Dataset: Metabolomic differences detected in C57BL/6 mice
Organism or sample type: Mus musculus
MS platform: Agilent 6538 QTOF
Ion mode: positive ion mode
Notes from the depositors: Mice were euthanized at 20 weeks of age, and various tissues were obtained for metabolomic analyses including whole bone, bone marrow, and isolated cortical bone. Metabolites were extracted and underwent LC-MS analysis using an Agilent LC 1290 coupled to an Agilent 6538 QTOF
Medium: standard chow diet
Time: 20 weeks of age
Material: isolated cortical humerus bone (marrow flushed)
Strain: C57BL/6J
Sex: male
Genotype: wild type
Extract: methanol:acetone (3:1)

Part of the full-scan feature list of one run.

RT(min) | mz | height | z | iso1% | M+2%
23.93 | 231.053 | 3.0e3 | - | - | -
23.93 | 169.168 | 2.5e3 | - | - | -
23.93 | 333.150 | 1.4e3 | - | - | -
23.95 | 217.097 | 7.4e3 | - | - | -
23.95 | 437.183 | 3.3e3 | - | - | -
23.95 | 106.955 | 2.7e3 | - | - | -
24.00 | 259.108 | 2.0e3 | - | - | -
24.02 | 217.103 | 7.7e3 | - | - | -
24.02 | 291.116 | 1.7e3 | - | - | -
24.02 | 190.044 | 1.5e3 | - | - | -
24.07 | 240.230 | 1.8e3 | - | - | -
24.07 | 282.271 | 1.7e3 | - | - | -
24.07 | 453.157 | 1.4e3 | - | - | -
24.09 | 317.116 | 1.9e3 | - | - | -
24.09 | 355.279 | 1.5e3 | - | - | -
24.11 | 126.969 | 3.1e3 | - | - | -
24.16 | 213.144 | 2.4e3 | - | - | -
24.16 | 828.792 | 2.2e3 | - | - | -
24.18 | 354.886 | 1.9e3 | - | - | -
24.18 | 353.053 | 1.5e3 | - | - | -
24.20 | 362.917 | 1.2e4 | - | - | -
24.20 | 336.925 | 3.1e3 | - | - | -
24.23 | 126.973 | 2.6e3 | - | - | -
24.25 | 162.996 | 5.3e3 | - | - | -
24.25 | 556.856 | 2.9e3 | - | - | -
24.25 | 213.139 | 2.0e3 | - | - | -
24.27 | 744.848 | 2.5e3 | - | - | -
24.27 | 610.910 | 1.7e3 | - | - | -
24.27 | 168.151 | 1.6e3 | - | - | -
24.30 | 315.187 | 1.7e3 | - | - | -
24.30 | 189.010 | 1.7e3 | - | - | -
24.30 | 367.030 | 1.6e3 | - | - | -
24.32 | 217.103 | 7.6e3 | - | - | -
24.36 | 282.277 | 1.7e3 | - | - | -
24.39 | 162.992 | 6.6e3 | - | - | -
24.39 | 556.848 | 2.9e3 | - | - | -
24.39 | 336.918 | 2.8e3 | - | - | -
24.39 | 437.190 | 1.9e3 | - | - | -
24.39 | 240.230 | 1.7e3 | - | - | -
24.43 | 269.991 | 2.7e3 | - | - | -
24.43 | 540.887 | 2.7e3 | - | - | -
24.45 | 141.134 | 2.8e3 | - | - | -
24.45 | 828.792 | 2.1e3 | - | - | -
24.45 | 610.902 | 1.9e3 | - | - | -
24.50 | 814.874 | 1.5e3 | - | - | -
24.59 | 231.058 | 2.7e3 | - | - | -
24.59 | 215.139 | 1.4e3 | - | - | -
24.61 | 447.894 | 2.2e3 | - | - | -
24.61 | 744.839 | 1.6e3 | - | - | -
24.64 | 404.905 | 1.8e3 | - | - | -
24.64 | 158.026 | 1.7e3 | - | - | -
24.66 | 336.925 | 2.0e3 | - | - | -
24.68 | 472.890 | 1.6e3 | - | - | -
24.75 | 282.271 | 1.6e3 | - | - | -
24.77 | 447.901 | 1.6e3 | - | - | -
24.79 | 213.139 | 1.8e3 | - | - | -
24.86 | 111.088 | 4.0e3 | - | - | -
24.89 | 363.069 | 1.4e3 | - | - | -
